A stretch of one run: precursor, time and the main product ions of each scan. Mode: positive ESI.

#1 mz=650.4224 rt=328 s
337.105/604, 338.107/91, 339.111/29, 647.343/328
647.470/1000, 647.938/81, 648.345/119, 648.471/517
650.421/914

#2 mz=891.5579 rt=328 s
133.084/11, 177.109/10, 221.142/12, 311.296/95
312.296/20, 343.245/10, 425.339/8, 433.324/8
435.299/23, 440.258/10, 465.322/9, 469.324/8
887.516/63, 887.592/42, 887.642/67, 888.358/9
888.515/54, 888.586/27, 888.641/67, 889.072/69
889.578/96, 891.558/1000

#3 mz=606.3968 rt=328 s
311.289/19, 602.703/19, 603.445/875, 603.918/34
604.445/346, 606.397/1000

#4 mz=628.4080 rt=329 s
89.055/17, 108.083/26, 133.083/24, 144.077/31
147.075/15, 217.194/18, 313.311/18, 322.248/23
344.257/25, 439.352/19, 545.398/89, 546.403/34
617.425/22, 624.880/25, 625.034/35, 625.305/15
625.383/33, 625.432/36, 625.934/45, 626.414/46
626.484/21, 628.410/1000

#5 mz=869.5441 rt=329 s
133.092/15, 177.110/13, 311.295/65, 312.304/23
402.201/12, 411.301/14, 425.344/15, 439.328/29
453.336/14, 471.340/16, 471.389/13, 523.352/17
551.316/20, 552.317/14, 553.321/12, 858.551/12
865.547/31, 865.621/29, 866.536/15, 867.068/89
867.566/64, 869.545/1000

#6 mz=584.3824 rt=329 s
89.055/20, 133.081/19, 144.073/23, 177.113/18
178.112/10, 188.100/18, 243.158/12, 254.142/17
311.295/23, 322.241/10, 461.260/15, 558.015/16
563.387/12, 567.409/8, 573.384/13, 573.894/35
581.351/14, 581.400/16, 581.460/18, 581.905/38
582.399/40, 584.383/1000

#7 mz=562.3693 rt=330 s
89.055/28, 149.131/24, 165.088/71, 207.100/72
207.135/289, 208.129/23, 221.135/24, 227.128/35
249.141/35, 251.124/71, 252.131/30, 265.255/92
266.147/73, 267.157/94, 298.136/108, 309.276/28
409.256/41, 483.375/37, 551.886/26, 559.417/261
560.408/78, 562.369/1000

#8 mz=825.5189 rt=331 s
89.055/54, 303.242/30, 311.295/135, 312.296/45
319.225/33, 337.109/49, 365.140/41, 481.369/30
495.348/29, 507.370/31, 765.530/34, 821.513/74
821.572/57, 821.623/44, 822.486/41, 822.532/52
823.041/139, 823.439/232, 823.545/254, 823.661/49
824.015/43, 825.518/1000

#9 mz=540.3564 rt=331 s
141.109/15, 151.090/18, 177.116/22, 211.140/20
221.150/27, 249.145/19, 251.053/15, 267.156/19
311.279/25, 418.241/19, 441.219/20, 453.323/20
497.280/176, 497.353/20, 498.277/40, 499.346/20
526.191/15, 529.362/32, 537.373/62, 538.341/26
538.386/60, 540.356/1000

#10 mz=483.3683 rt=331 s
97.096/27, 171.100/50, 189.113/38, 480.371/24
481.352/1000, 483.369/521

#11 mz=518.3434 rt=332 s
95.082/22, 133.084/26, 147.112/17, 177.121/33
195.175/22, 198.081/17, 239.132/19, 309.277/25
309.311/19, 315.258/18, 363.167/18, 388.309/19
419.231/38, 421.351/23, 426.737/20, 475.324/19
479.312/18, 507.364/36, 515.385/74, 516.339/32
516.379/51, 518.344/1000

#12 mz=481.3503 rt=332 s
91.062/13, 156.109/14, 177.106/24, 189.111/26
195.097/28, 233.207/13, 285.240/13, 339.265/15
365.308/16, 415.321/14, 433.390/14, 443.353/16
446.441/14, 461.357/19, 464.340/17, 464.367/39
466.379/20, 466.417/13, 478.357/39, 479.303/39
479.342/42, 481.349/1000

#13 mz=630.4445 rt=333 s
81.026/253, 99.075/226, 117.088/1000, 141.087/219
157.121/291, 175.131/751, 186.126/702, 189.114/355
215.144/664, 244.164/340, 331.217/257, 389.259/362
425.343/234, 425.379/521, 439.363/234, 443.388/404
447.300/283, 563.372/211, 627.438/521, 628.384/275
628.461/419, 630.448/589

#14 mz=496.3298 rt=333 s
95.077/37, 125.093/40, 133.083/61, 135.112/61
165.164/40, 177.108/40, 189.104/44, 211.170/50
217.163/48, 270.013/41, 277.228/104, 295.225/64
364.175/42, 422.254/40, 459.379/36, 477.343/43
479.326/54, 493.280/42, 493.345/128, 494.329/43
494.364/67, 496.332/1000

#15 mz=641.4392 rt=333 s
107.077/34, 117.086/67, 175.137/41, 176.130/31
305.155/34, 306.850/30, 325.209/55, 337.098/44
338.102/34, 347.188/47, 365.344/40, 369.226/34
437.348/38, 483.367/34, 638.423/36, 638.501/129
638.613/55, 639.340/40, 639.413/70, 639.453/104
639.496/85, 641.440/1000

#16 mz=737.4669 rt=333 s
124.074/46, 193.082/45, 261.113/64, 266.843/45
311.300/57, 313.219/58, 337.102/62, 338.107/64
365.130/92, 420.245/45, 423.268/62, 427.366/55
517.494/57, 733.494/134, 733.562/63, 734.471/59
734.974/66, 735.382/215, 735.451/150, 735.498/212
735.958/63, 737.468/1000

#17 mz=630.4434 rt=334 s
81.026/198, 115.068/236, 117.087/465, 157.098/292
157.125/336, 175.129/248, 186.122/1000, 189.116/214
215.143/490, 233.175/236, 244.165/381, 273.187/560
302.205/280, 389.249/324, 425.343/403, 425.373/453
443.371/365, 447.281/264, 505.330/217, 627.432/802
628.428/490, 630.451/211

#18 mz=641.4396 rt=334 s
149.054/40, 157.119/35, 189.108/53, 224.168/50
227.130/38, 305.155/90, 311.258/36, 312.302/36
325.197/56, 326.197/41, 336.228/38, 337.106/91
347.226/35, 604.483/36, 623.448/47, 638.459/36
638.500/68, 638.606/58, 638.932/40, 639.444/89
639.522/44, 641.440/1000

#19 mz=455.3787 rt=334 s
107.085/77, 109.099/67, 123.114/70, 125.094/125
137.132/67, 149.051/75, 155.105/87, 188.134/67
191.177/230, 195.092/72, 195.137/81, 233.157/68
299.267/67, 395.293/103, 396.296/65, 435.324/371
436.330/152, 437.335/154, 439.356/97, 440.361/90
452.806/246, 453.340/1000

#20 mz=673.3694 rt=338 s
87.037/77, 171.138/51, 190.121/50, 233.170/59
333.136/57, 337.099/74, 337.130/54, 365.133/131
375.220/54, 407.206/203, 409.214/59, 431.119/60
530.843/59, 617.294/68, 660.737/63, 670.456/668
670.754/126, 670.962/434, 671.085/110, 671.381/56
671.464/590, 673.372/1000

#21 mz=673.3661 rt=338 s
81.072/59, 115.071/73, 133.084/66, 145.101/47
163.070/64, 227.129/89, 309.218/46, 337.111/63
365.137/85, 407.200/126, 408.205/54, 425.326/52
587.249/49, 617.305/49, 670.394/49, 670.452/916
670.751/168, 670.957/778, 671.083/231, 671.464/513
671.772/59, 673.366/1000

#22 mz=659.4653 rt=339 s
117.088/187, 157.099/294, 175.130/160, 186.120/319
215.144/231, 233.177/209, 244.168/136, 247.824/164
273.193/127, 331.204/124, 389.256/131, 447.290/145
505.336/135, 563.383/116, 656.081/223, 656.416/244
656.476/201, 656.753/155, 657.091/153, 657.423/332
657.491/1000, 657.935/116

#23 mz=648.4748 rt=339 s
87.037/47, 99.076/89, 108.083/181, 115.071/101
117.087/196, 137.106/59, 157.121/57, 166.128/103
175.129/216, 195.147/90, 204.153/88, 233.174/183
291.210/109, 337.104/1000, 338.105/110, 349.258/39
425.313/42, 483.354/54, 645.444/113, 645.481/84
646.435/42, 646.459/40

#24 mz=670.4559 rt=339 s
87.038/33, 149.040/34, 175.093/36, 215.137/34
216.162/33, 249.225/33, 353.267/41, 365.132/80
384.952/35, 418.309/34, 438.388/41, 463.230/50
479.342/38, 497.381/42, 564.972/49, 632.464/34
667.464/298, 667.508/181, 667.784/304, 668.120/82
668.463/182, 670.454/1000

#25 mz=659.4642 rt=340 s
117.087/656, 157.102/248, 175.130/353, 186.123/484
213.113/293, 215.141/452, 227.127/284, 233.177/253
244.169/439, 247.828/212, 383.206/578, 389.253/278
401.221/442, 447.292/384, 469.348/410, 470.359/272
483.366/278, 639.443/325, 656.081/365, 656.413/261
657.485/1000, 659.465/250

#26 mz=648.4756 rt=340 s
87.038/87, 99.075/169, 108.082/244, 115.073/86
117.088/281, 137.103/126, 157.121/67, 166.124/132
175.130/313, 195.147/53, 204.157/40, 205.153/42
233.174/229, 234.179/34, 262.194/55, 291.194/36
291.211/39, 337.105/1000, 338.106/174, 645.438/69
645.466/54, 646.435/48

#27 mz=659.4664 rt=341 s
99.077/138, 117.093/127, 157.101/334, 175.130/258
186.121/299, 214.137/135, 215.143/486, 233.176/206
244.163/338, 273.188/185, 380.248/118, 389.257/181
438.285/157, 447.294/295, 467.815/125, 505.336/191
506.341/136, 564.382/127, 640.466/120, 656.473/164
657.491/1000, 659.461/267

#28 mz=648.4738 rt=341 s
87.039/26, 99.077/54, 101.091/44, 108.082/146
115.073/54, 117.088/143, 118.096/30, 137.104/78
166.126/86, 175.131/186, 186.127/40, 204.152/108
215.151/33, 233.172/119, 262.194/50, 291.193/26
291.218/36, 337.055/26, 337.103/1000, 338.107/91
645.444/84, 646.462/51

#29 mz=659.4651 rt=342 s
115.071/147, 117.087/229, 157.100/110, 175.131/183
186.123/371, 206.136/109, 215.142/358, 233.168/184
244.165/113, 247.831/126, 267.175/148, 273.183/120
302.205/157, 389.253/179, 409.271/88, 445.270/102
447.283/98, 563.377/106, 621.421/98, 656.484/98
657.441/309, 657.490/1000

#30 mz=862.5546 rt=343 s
119.082/49, 133.084/49, 177.110/35, 227.198/113
311.297/42, 419.315/88, 428.338/34, 445.355/37
451.354/37, 461.360/40, 505.339/44, 547.415/37
841.583/43, 858.575/33, 859.529/237, 859.576/103
859.636/137, 860.034/159, 860.090/75, 860.482/112
860.576/197, 862.555/1000

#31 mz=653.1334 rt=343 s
81.024/25, 101.090/23, 108.081/52, 117.088/44
137.103/49, 143.103/29, 166.126/21, 175.133/21
195.145/29, 217.104/41, 233.173/24, 291.216/24
337.105/1000, 338.107/146, 339.114/28, 389.251/28
447.294/34, 649.441/26, 650.473/27, 651.446/149

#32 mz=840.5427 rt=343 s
133.082/64, 166.095/28, 227.199/85, 235.207/28
245.156/39, 291.225/29, 355.276/32, 420.349/29
451.333/33, 459.330/68, 529.376/28, 575.764/26
699.453/26, 836.537/70, 836.584/126, 837.506/197
837.558/176, 837.611/83, 838.039/143, 838.564/155
839.005/54, 840.541/1000

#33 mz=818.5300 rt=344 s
133.082/75, 137.061/27, 162.097/33, 184.066/27
227.201/45, 233.177/36, 273.206/25, 398.262/27
501.354/26, 505.349/283, 506.353/79, 507.374/74
781.800/24, 807.516/31, 814.559/64, 814.603/37
815.505/121, 815.583/89, 816.004/137, 816.512/104
816.966/30, 818.532/1000

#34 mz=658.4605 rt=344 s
115.071/377, 117.086/447, 185.114/711, 186.126/540
215.139/475, 228.817/242, 247.835/498, 250.215/232
267.180/363, 302.210/404, 342.713/237, 380.245/470
389.265/298, 409.264/312, 437.790/232, 438.289/256
467.311/395, 505.362/307, 525.870/251, 655.447/1000
655.926/451, 656.472/809

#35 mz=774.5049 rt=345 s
99.075/14, 133.084/36, 166.086/11, 177.130/16
227.201/37, 228.198/11, 283.260/12, 300.203/12
337.105/60, 457.345/11, 459.325/199, 460.301/14
460.332/49, 463.334/14, 678.934/11, 770.550/18
770.664/14, 771.485/49, 771.579/31, 772.019/51
772.513/64, 774.502/1000

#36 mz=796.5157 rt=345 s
89.056/27, 133.084/26, 228.200/31, 337.106/181
338.106/61, 358.281/23, 365.136/73, 366.136/34
373.281/24, 459.322/41, 479.361/31, 480.356/54
792.571/41, 793.491/132, 793.538/77, 793.602/25
793.996/119, 794.037/96, 794.500/80, 794.543/109
794.997/27, 796.516/1000

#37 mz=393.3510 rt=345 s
81.063/226, 83.081/132, 109.099/154, 111.114/156
121.097/92, 125.134/108, 133.098/218, 135.111/121
145.100/182, 151.146/103, 157.097/266, 158.102/112
159.114/308, 160.119/125, 185.128/90, 187.144/99
199.147/178, 201.163/176, 255.213/112, 377.329/105
391.182/143, 393.355/1000

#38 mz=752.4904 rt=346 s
85.093/7, 133.081/27, 157.119/7, 166.087/8
177.107/8, 199.093/7, 199.125/9, 210.115/7
227.204/16, 227.272/7, 309.236/9, 427.361/9
441.376/16, 626.927/7, 749.147/8, 749.457/34
749.509/26, 749.549/22, 749.959/21, 750.008/84
750.513/60, 752.491/1000

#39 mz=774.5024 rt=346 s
157.092/16, 188.099/20, 227.201/15, 247.829/17
267.174/18, 293.210/17, 365.133/17, 438.289/28
441.370/16, 459.331/19, 730.473/29, 741.512/16
756.564/16, 770.520/16, 771.474/90, 771.543/51
771.612/46, 771.982/69, 772.027/71, 772.520/76
772.710/16, 774.504/1000

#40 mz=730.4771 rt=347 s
83.079/6, 89.055/20, 108.083/6, 117.086/20
133.082/17, 137.102/19, 166.125/10, 175.126/8
215.155/7, 227.199/8, 243.154/11, 337.106/15
389.255/6, 726.510/12, 727.327/6, 727.445/15
727.487/13, 727.534/17, 727.918/8, 728.000/91
728.498/69, 730.476/1000

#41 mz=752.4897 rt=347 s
133.083/15, 166.093/16, 175.135/20, 177.111/18
222.144/11, 227.202/14, 411.362/13, 423.361/22
441.374/17, 447.250/12, 564.444/12, 586.413/13
708.467/17, 734.148/12, 742.000/13, 748.498/16
749.467/96, 749.546/40, 749.969/106, 750.515/92
750.602/24, 752.488/1000

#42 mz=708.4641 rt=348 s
89.056/11, 99.111/9, 133.082/10, 137.106/6
163.114/7, 166.088/12, 175.132/7, 177.111/6
210.118/8, 233.173/8, 243.144/6, 253.289/6
276.157/6, 365.136/67, 366.138/14, 367.132/6
441.376/7, 697.477/9, 705.494/16, 705.991/43
706.490/40, 708.463/1000

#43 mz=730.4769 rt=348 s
117.088/41, 166.128/24, 175.134/55, 206.147/31
215.154/37, 227.205/30, 233.177/46, 267.151/25
273.187/24, 302.212/28, 337.108/25, 389.247/35
456.315/32, 572.400/27, 686.455/33, 726.522/42
727.455/36, 727.547/52, 727.960/55, 728.012/36
728.508/71, 730.474/1000

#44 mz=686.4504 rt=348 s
81.025/16, 89.055/14, 99.076/13, 117.088/37
133.082/14, 157.100/22, 175.131/30, 177.113/17
185.112/21, 186.122/60, 215.144/29, 244.164/14
273.185/29, 389.251/17, 447.292/25, 505.335/26
563.377/16, 621.419/15, 675.451/13, 683.973/63
684.471/47, 686.449/1000

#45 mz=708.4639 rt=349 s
117.086/36, 177.116/24, 204.153/26, 227.201/46
235.077/17, 271.148/18, 291.236/18, 297.217/18
365.137/386, 366.141/70, 393.325/18, 405.211/17
577.260/17, 605.343/20, 651.339/31, 705.445/37
705.480/36, 705.534/62, 705.929/26, 705.988/97
706.493/105, 708.464/1000

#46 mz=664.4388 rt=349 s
87.039/8, 89.055/17, 108.081/9, 144.086/10
155.100/11, 166.089/8, 177.108/23, 199.124/13
221.130/15, 233.173/9, 265.162/8, 267.180/9
283.174/7, 363.245/7, 365.140/8, 653.451/8
653.938/9, 660.439/8, 661.471/21, 661.957/45
662.453/64, 664.437/1000

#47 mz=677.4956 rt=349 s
89.055/57, 99.077/60, 101.092/65, 108.082/246
115.072/92, 117.087/221, 133.084/81, 137.104/113
157.118/56, 159.140/56, 166.126/203, 175.132/273
195.149/79, 204.155/168, 233.175/149, 254.141/77
337.105/484, 338.107/68, 365.136/1000, 366.141/145
675.460/150, 675.960/52

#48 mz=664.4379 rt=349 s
89.054/11, 117.084/10, 133.083/13, 166.126/9
175.129/10, 177.109/8, 221.133/15, 243.155/9
248.165/9, 254.141/8, 311.291/10, 332.217/7
365.137/10, 567.290/9, 612.885/8, 653.459/11
653.952/8, 661.450/18, 661.508/12, 661.963/30
662.458/70, 664.438/1000

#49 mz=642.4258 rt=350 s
87.038/10, 89.054/18, 108.082/50, 117.087/39
133.081/28, 166.125/12, 175.131/33, 177.106/16
188.103/15, 204.149/12, 233.170/20, 254.137/10
291.206/10, 325.198/16, 337.106/16, 483.369/10
631.936/11, 639.409/9, 639.464/21, 639.951/22
640.449/43, 642.424/1000

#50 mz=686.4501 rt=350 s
81.026/52, 101.091/43, 115.070/81, 117.087/118
156.091/56, 175.130/40, 185.114/81, 186.120/107
214.136/81, 215.143/126, 215.168/47, 233.175/64
243.159/42, 244.165/62, 255.157/54, 272.178/54
273.184/73, 447.294/59, 683.497/53, 683.966/54
684.447/82, 686.452/1000

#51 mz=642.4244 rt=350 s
87.041/14, 89.054/9, 101.053/7, 108.083/24
117.090/29, 133.082/17, 137.103/9, 144.079/7
166.125/19, 167.102/8, 175.128/32, 291.198/12
325.174/7, 325.195/8, 336.760/7, 425.308/8
631.438/9, 631.929/9, 639.470/27, 639.943/55
640.461/30, 642.423/1000

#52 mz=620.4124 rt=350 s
133.082/25, 221.138/22, 245.937/24, 247.933/25
269.938/23, 289.940/26, 290.928/39, 291.936/21
331.952/36, 393.968/57, 413.978/36, 415.974/27
455.991/31, 475.992/64, 477.987/104, 540.006/260
541.008/21, 558.021/95, 617.469/33, 617.933/47
618.439/38, 620.411/1000

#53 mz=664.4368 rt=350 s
87.041/25, 153.087/22, 174.072/29, 175.133/76
177.106/25, 178.113/24, 186.123/40, 247.826/30
325.198/27, 351.228/25, 365.144/27, 410.766/22
421.230/23, 429.087/25, 429.787/24, 438.292/31
496.831/22, 661.466/98, 661.964/73, 662.454/98
662.934/32, 664.437/1000

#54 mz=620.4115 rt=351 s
133.082/23, 204.972/14, 243.942/14, 269.934/16
287.947/19, 289.943/16, 331.952/20, 351.959/30
373.966/15, 393.970/42, 413.981/17, 415.971/39
455.990/31, 475.995/40, 477.991/67, 540.006/259
541.007/31, 558.017/88, 617.464/23, 617.934/37
618.431/30, 620.411/1000

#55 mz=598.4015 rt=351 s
87.034/6, 89.056/13, 133.080/16, 146.094/5
166.086/5, 177.111/16, 221.133/6, 265.163/6
312.146/5, 340.317/6, 421.347/8, 423.364/6
424.354/6, 429.329/5, 445.363/6, 587.908/6
595.412/10, 595.922/23, 596.340/7, 596.424/33
598.397/1000

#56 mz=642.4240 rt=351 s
87.040/54, 99.076/35, 101.090/28, 108.085/53
117.087/146, 133.084/39, 137.103/76, 166.125/65
175.131/135, 195.148/53, 204.153/36, 233.179/76
262.190/30, 337.102/63, 484.353/30, 525.345/29
639.409/30, 639.442/39, 639.481/53, 639.951/47
640.446/67, 642.425/1000

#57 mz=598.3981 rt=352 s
89.056/9, 99.116/6, 133.085/12, 155.102/6
177.112/12, 199.121/7, 356.285/6, 365.137/5
377.212/5, 411.328/6, 423.365/13, 424.361/6
439.364/10, 513.378/6, 557.389/5, 580.499/5
595.402/6, 595.453/6, 595.910/9, 596.423/26
596.469/8, 598.398/1000

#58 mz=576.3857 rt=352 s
89.054/22, 166.086/11, 177.118/13, 199.123/13
276.167/8, 277.212/11, 279.229/20, 281.253/16
297.241/8, 299.258/11, 317.179/9, 337.105/13
354.225/8, 380.294/8, 559.443/8, 565.393/11
565.899/11, 573.402/26, 573.904/17, 574.365/9
574.409/25, 576.384/1000

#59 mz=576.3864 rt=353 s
85.093/10, 89.055/32, 133.078/20, 144.076/10
155.101/10, 177.109/23, 207.099/11, 221.143/9
245.241/9, 261.107/16, 277.219/17, 281.244/14
299.254/13, 337.104/23, 365.136/10, 397.344/9
569.318/13, 573.414/26, 573.906/31, 574.384/18
574.423/16, 576.384/1000

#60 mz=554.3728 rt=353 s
89.054/20, 123.112/13, 133.083/41, 134.098/14
144.074/12, 155.098/34, 177.110/21, 199.128/21
221.132/21, 243.152/20, 249.228/16, 277.215/48
278.231/15, 295.230/26, 296.235/13, 299.357/12
417.240/16, 550.632/14, 551.403/31, 551.631/188
552.634/53, 554.372/1000

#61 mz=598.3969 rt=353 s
89.055/119, 133.084/63, 167.111/56, 177.113/61
229.016/43, 243.151/51, 243.212/77, 254.151/46
365.142/75, 423.373/73, 491.307/44, 521.343/44
583.463/47, 587.406/72, 588.418/58, 595.375/65
595.445/201, 595.496/64, 596.357/52, 596.440/114
596.491/76, 598.398/1000

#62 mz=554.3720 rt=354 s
81.063/47, 89.050/22, 133.085/46, 137.093/26
149.129/22, 155.100/23, 177.123/35, 189.110/39
239.234/36, 277.217/142, 295.226/135, 296.240/25
361.270/22, 379.358/26, 550.628/48, 551.389/43
551.435/36, 551.631/313, 552.393/53, 552.467/29
552.638/81, 554.373/1000

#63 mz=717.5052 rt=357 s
87.039/143, 115.072/281, 117.087/712, 156.092/152
157.100/299, 175.129/327, 185.116/188, 186.124/1000
206.138/149, 214.136/201, 215.145/339, 233.174/251
244.163/606, 273.183/215, 302.207/211, 389.249/255
447.295/147, 505.332/205, 563.378/189, 679.464/160
715.532/412, 717.507/176

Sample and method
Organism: Homo sapiens
MS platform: maXis
Study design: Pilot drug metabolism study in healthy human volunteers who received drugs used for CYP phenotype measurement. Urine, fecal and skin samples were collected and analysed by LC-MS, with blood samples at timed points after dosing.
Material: skin
Clinical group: healthy
Data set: DrugMetabolism
Tags: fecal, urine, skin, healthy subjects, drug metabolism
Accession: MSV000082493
